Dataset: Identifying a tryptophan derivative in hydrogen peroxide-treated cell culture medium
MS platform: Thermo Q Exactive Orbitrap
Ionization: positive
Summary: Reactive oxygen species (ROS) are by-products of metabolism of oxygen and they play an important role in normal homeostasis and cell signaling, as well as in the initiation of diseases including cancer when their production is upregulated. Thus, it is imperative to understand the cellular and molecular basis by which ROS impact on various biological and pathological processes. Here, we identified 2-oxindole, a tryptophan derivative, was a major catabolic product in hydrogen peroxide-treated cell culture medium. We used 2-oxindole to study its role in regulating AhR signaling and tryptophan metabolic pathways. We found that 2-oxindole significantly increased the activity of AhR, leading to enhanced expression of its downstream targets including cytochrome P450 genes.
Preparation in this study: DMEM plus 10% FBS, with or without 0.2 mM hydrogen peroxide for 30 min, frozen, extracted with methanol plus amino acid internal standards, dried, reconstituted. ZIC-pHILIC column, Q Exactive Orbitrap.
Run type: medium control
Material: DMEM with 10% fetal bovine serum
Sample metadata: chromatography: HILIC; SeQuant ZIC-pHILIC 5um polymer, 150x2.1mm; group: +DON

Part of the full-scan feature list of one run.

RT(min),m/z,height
11.51,183.3821,2.6e5
11.51,184.7675,2.6e5
11.51,207.0581,2.1e5
11.51,183.3881,1.7e5
11.51,184.7610,1.6e5
11.51,194.0839,1.1e5
11.51,429.0906,1.1e5
11.51,226.1969,1.0e5
11.51,461.6277,1.0e5
11.51,628.3283,9.5e4
11.51,572.1859,7.9e4
11.51,115.4064,7.0e4
11.51,79.0218,5.5e4
11.54,184.2551,2.3e5
11.54,87.0446,2.3e5
11.54,336.5756,1.9e5
11.54,345.1047,1.3e5
11.54,469.6554,1.2e5
11.54,417.1114,1.1e5
11.54,473.1369,9.5e4
11.54,184.2392,9.4e4
11.54,390.1017,7.2e4
11.54,405.0941,7.1e4
11.56,118.0864,4.0e5
11.56,297.5872,3.2e5
11.56,286.5899,1.9e5
11.56,487.0716,1.9e5
11.56,120.1020,1.7e5
11.56,262.1264,1.4e5
11.56,307.5742,1.2e5
11.56,578.2254,1.2e5
11.56,386.1116,1.2e5
11.56,366.0233,1.1e5
11.56,308.5779,9.5e4
11.56,108.0843,9.3e4
11.56,102.0917,6.3e4
11.58,340.0269,3.7e5
11.58,86.0606,2.1e5
11.58,294.5789,2.0e5
11.58,265.0790,1.7e5
11.58,163.1326,1.5e5
11.58,417.1417,7.0e4
11.58,327.5703,6.8e4
11.58,370.1459,5.4e4
11.58,165.0673,5.3e4
11.58,397.1556,3.8e4
11.60,449.0868,3.2e5
11.60,101.0601,4.4e4
11.63,505.0817,8.4e4
11.63,228.0365,7.1e4
11.65,284.0315,3.7e5
11.65,274.0678,2.0e5
11.65,367.0139,8.7e4
11.65,113.1076,6.6e4
11.65,300.0055,5.8e4
11.67,344.1023,1.3e5
11.67,121.0447,1.2e5
11.67,315.1289,7.0e4
11.67,743.1428,6.5e4
11.67,366.0838,6.3e4
11.67,166.0643,5.9e4
11.67,153.0902,3.1e4
11.70,227.1131,8.4e4
11.72,183.9370,4.0e5
11.72,136.0514,3.4e5
11.72,137.0547,2.1e5
11.72,135.0479,1.6e5
11.72,76.0278,1.5e5
11.72,91.0499,1.4e5
11.72,77.0280,1.3e5
11.72,185.1228,1.3e5
11.72,628.3319,3.5e4
11.75,421.1099,2.6e5
11.75,161.0369,6.0e4
11.75,139.0846,5.7e4
11.75,120.0477,4.8e4
11.75,89.0431,4.4e4
11.75,76.0761,3.9e4
11.75,185.1636,3.8e4
11.77,118.0851,3.7e5
11.77,198.0518,2.7e5
11.77,165.1270,1.0e5
11.77,261.9739,6.2e4
11.77,260.0522,4.9e4
11.77,595.7220,3.9e4
11.77,209.1530,3.8e4
11.79,198.0523,2.7e5
11.79,173.0205,2.2e5
11.79,431.1178,1.7e5
11.79,423.0736,1.4e5
11.79,117.0662,1.3e5
11.79,212.1502,1.2e5
11.79,427.1500,1.0e5
11.79,443.0917,9.3e4
11.79,175.1073,8.1e4
11.79,335.0627,6.9e4
11.79,320.0356,6.4e4
11.79,294.0396,6.3e4
11.79,156.1125,5.9e4
11.79,167.0910,5.6e4
11.79,280.0911,5.4e4
11.79,77.0369,5.1e4
11.79,313.5757,4.0e4
11.79,122.0966,3.6e4
11.81,165.1258,1.5e5
11.81,195.0022,1.2e5
11.81,165.0501,1.1e5
11.81,117.9910,8.6e4
11.81,254.0183,8.3e4
11.81,453.0994,8.1e4
11.81,122.0845,6.3e4
11.81,156.1115,5.7e4
11.81,156.0419,4.7e4
11.81,378.0676,4.5e4
11.81,422.1134,4.5e4
11.81,117.0760,4.2e4
11.81,481.0768,3.9e4
11.81,214.0667,3.8e4
11.81,84.0562,3.2e4
11.83,164.0844,3.5e5
11.83,101.0350,2.6e5
11.83,309.1281,1.5e5
11.83,180.0612,1.2e5
11.83,100.0510,1.1e5
11.83,260.0261,1.0e5
11.83,294.2054,9.4e4
11.83,600.2824,9.3e4
11.83,72.0562,8.6e4
11.83,215.2221,5.5e4
11.83,479.2445,5.0e4
11.83,276.1656,4.9e4
11.83,172.1159,4.9e4
11.83,408.2329,4.8e4
11.83,449.1314,4.3e4
11.83,347.0839,4.3e4
11.83,582.2714,4.2e4
11.83,125.0710,4.1e4
11.83,111.0749,3.6e4
11.83,904.7844,3.5e4
11.86,331.1100,2.0e5
11.86,106.0308,1.4e5
11.86,110.0368,5.8e4
11.86,123.0554,5.5e4
11.86,81.5160,4.5e4
11.86,102.0716,4.0e4
11.86,219.0969,3.9e4
11.86,157.0735,3.7e4
11.86,100.0560,3.4e4
11.86,180.1588,3.2e4
11.88,109.0539,9.7e4
11.88,120.1020,7.3e4
11.88,174.0746,3.7e4
11.88,333.0787,3.6e4
11.88,107.0472,3.3e4
11.88,176.0930,3.2e4
11.90,164.0845,3.8e5
11.90,165.0486,1.5e5
11.90,150.0135,1.3e5
11.90,128.0318,1.0e5
11.90,156.0409,7.2e4
11.90,112.0872,6.8e4
11.90,89.0684,5.7e4
11.90,489.1133,4.9e4
11.90,275.0516,4.4e4
11.90,132.0389,4.3e4
11.90,109.0602,4.1e4
11.90,220.0808,3.7e4
11.90,321.6269,3.5e4
11.90,213.0936,3.4e4
11.90,204.2259,3.3e4
11.90,311.0841,3.2e4
11.90,129.1386,3.2e4
11.90,318.1286,3.0e4
11.92,86.0647,1.6e5
11.92,101.1078,1.5e5
11.92,164.0907,1.5e5
11.92,504.1786,6.9e4
11.92,154.0205,6.7e4
11.92,190.1068,6.6e4
11.92,630.0697,6.1e4
11.92,281.1348,5.8e4
11.92,111.0556,4.6e4
11.92,248.1596,4.4e4
11.92,210.0719,3.9e4
11.92,380.1903,3.7e4
11.92,97.0289,3.6e4
11.92,252.1068,3.4e4
11.92,261.9715,3.2e4
11.92,233.0610,3.1e4
11.95,106.0309,9.9e4
11.95,250.1292,9.8e4
11.95,420.1003,6.2e4
11.95,395.1079,6.1e4
11.95,286.1517,6.1e4
11.95,424.1071,3.7e4
11.95,198.0843,3.5e4
11.95,277.1789,3.3e4
11.95,498.1238,3.3e4
11.97,245.1124,2.0e5
11.97,611.0976,7.6e4
11.97,216.0138,7.6e4
11.97,226.0491,3.7e4
11.97,628.1243,3.6e4
11.97,113.0712,3.5e4
11.99,608.0878,2.3e5
11.99,337.0396,2.3e5
11.99,159.0761,2.1e5
11.99,210.0981,1.4e5
11.99,255.1458,1.3e5
11.99,325.0420,1.2e5
11.99,204.0860,1.1e5
11.99,625.1143,9.6e4
11.99,124.0411,6.9e4
11.99,253.1391,5.8e4
11.99,205.0814,5.5e4
11.99,328.0523,4.4e4
11.99,237.9956,3.8e4
11.99,312.0013,3.6e4
12.01,185.1136,1.5e5
12.01,234.0243,1.5e5
12.01,290.0194,8.2e4
12.01,332.0842,8.1e4
12.01,359.0215,3.9e4
12.01,208.0915,3.7e4
12.03,212.0377,1.1e5
12.03,230.1856,3.3e4
12.06,324.0582,7.4e4
12.06,609.0909,6.4e4
12.06,358.1209,5.1e4
12.06,138.0549,4.7e4
12.06,415.0170,3.8e4
12.06,393.0350,3.6e4
12.06,336.1392,3.5e4
12.08,184.1178,4.0e5
12.08,122.0814,9.1e4
12.08,615.1534,7.6e4
12.08,400.1471,6.7e4
12.08,327.1398,5.5e4
12.08,112.0509,4.8e4
12.08,99.0558,3.6e4
12.08,97.0765,3.2e4
12.10,360.1489,4.1e5
12.10,246.1553,1.6e5
12.10,260.0522,8.3e4
12.10,381.0783,7.4e4
12.10,235.0796,6.9e4
12.10,276.1182,5.9e4
12.10,576.1924,5.8e4
12.10,187.0693,3.9e4
12.13,118.0863,1.4e5
12.13,120.1021,4.9e4
12.13,236.0721,4.1e4
12.15,184.1190,2.5e5
12.15,184.0289,1.7e5
12.15,250.0502,1.6e5
12.15,191.0658,4.2e4
12.15,293.0834,3.6e4
12.17,406.1883,1.4e5
12.17,171.0050,4.5e4
12.17,397.1831,3.5e4
12.17,139.1191,3.0e4
12.20,218.1494,2.4e5
12.20,192.9870,3.7e4
12.20,214.9686,3.2e4
12.22,240.1270,3.3e4
12.24,231.0969,1.2e5
12.24,150.0341,5.8e4
12.24,276.1657,3.2e4
12.27,165.1272,8.3e4
12.27,146.0269,6.6e4
12.27,228.0363,4.1e4
12.29,124.0413,9.5e4
12.29,166.9799,4.4e4
12.31,406.6900,4.3e4
12.38,203.2226,3.4e5
12.38,263.1454,7.4e4
12.38,275.1704,6.1e4
12.38,282.1174,4.5e4
12.38,96.9578,3.8e4
12.45,184.1195,5.5e4
12.47,212.1513,5.3e4
12.47,196.0087,3.8e4
12.50,212.0403,3.3e4
12.54,106.0665,4.3e4
12.57,106.1061,4.3e4
12.59,245.0375,1.7e5
12.59,338.0754,1.3e5
12.59,124.0413,9.8e4
12.59,262.1501,9.0e4
12.59,241.0303,6.1e4
12.59,176.0914,4.6e4
12.59,267.0193,4.3e4
12.59,271.0264,3.5e4
12.61,88.0763,3.2e5
12.61,249.0446,1.1e5
12.61,162.9842,9.9e4
12.61,120.9725,6.4e4
12.61,169.1424,3.7e4
12.64,194.1018,7.6e4
12.64,261.1550,3.4e4
12.66,234.1441,5.9e4
12.66,186.9436,4.5e4
12.68,293.0834,2.9e5
12.68,379.0367,6.9e4
12.70,357.0546,1.9e5
12.70,317.1790,1.1e5
12.70,320.2170,3.1e4
12.70,283.0181,3.0e4
12.73,309.1647,2.1e5
12.73,331.1466,5.1e4
12.73,212.0401,4.0e4
12.73,339.1608,3.0e4
12.75,128.9535,3.8e5
12.75,158.1537,1.6e5
12.75,124.0413,1.1e5
12.75,122.0065,1.0e5
12.75,161.1283,7.2e4
12.75,142.0264,6.7e4
12.75,146.1650,6.5e4
12.75,144.9275,3.6e4
12.77,141.0508,2.4e5
12.77,137.9838,7.5e4
12.77,202.9211,3.3e4
12.79,202.0680,3.5e4
12.79,162.9288,3.4e4
12.86,197.0079,3.1e4
12.86,138.0914,3.1e4
12.89,279.6852,4.7e4
12.91,338.1081,5.6e4
12.91,332.0943,4.1e4
12.91,183.0059,4.0e4
12.94,337.1111,3.3e5
12.94,232.1398,1.4e5
12.94,313.1224,1.3e5
12.94,316.1263,9.4e4
12.94,310.1123,7.1e4
12.94,335.1043,7.1e4
12.94,311.1157,3.5e4
12.94,312.1190,3.1e4
12.96,166.0642,6.4e4
13.05,74.1085,4.0e4
13.08,204.1338,5.5e4
13.08,205.0815,3.4e4
13.10,262.1501,3.7e4
13.10,265.0137,3.3e4
13.15,260.0433,1.0e5
13.15,193.0943,7.3e4
13.15,225.0339,3.4e4
13.15,268.1023,3.1e4
13.17,198.0968,3.4e5
13.17,405.0085,3.3e5
13.17,587.0981,3.2e5
13.17,244.0660,1.9e5
13.17,589.0435,1.9e5
13.17,383.1150,1.9e5
13.17,422.0351,1.5e5
13.17,408.0186,1.3e5
13.17,243.0319,1.2e5
13.17,383.1030,9.0e4
13.17,212.0381,7.9e4
13.17,281.0290,7.6e4
13.17,592.0534,7.6e4
13.17,276.1546,7.4e4
13.17,301.0697,7.1e4
13.17,285.0923,6.2e4
13.17,399.0801,6.1e4
13.17,219.0258,6.0e4
13.17,300.0357,4.3e4
13.17,304.1607,4.3e4
13.17,259.0093,3.8e4
13.17,97.0289,3.1e4
13.17,144.9501,3.0e4
13.19,489.1325,3.7e4
13.22,203.1057,3.6e4
13.22,184.1188,3.1e4
13.24,104.0878,1.3e5
13.24,144.1130,9.4e4
13.24,425.0451,6.4e4
13.24,611.0258,5.3e4
13.24,590.0464,4.5e4
13.24,588.1016,3.4e4
13.24,105.0426,3.4e4
13.26,102.1031,1.4e5
13.26,74.1088,4.2e4
13.26,203.1036,3.3e4
13.28,165.1265,3.2e4
13.31,104.0880,2.9e5
13.31,212.0395,5.7e4
13.31,74.0857,3.5e4
13.33,139.0499,5.4e4
13.35,191.0656,5.0e4
13.35,96.9577,3.6e4
13.37,105.1042,1.4e5
13.40,186.9434,3.8e4
13.42,124.0410,8.3e4
13.42,203.9549,3.1e4
13.45,233.9141,8.7e4
13.45,346.1819,4.6e4
13.45,162.9286,3.5e4
13.47,105.1042,2.6e5
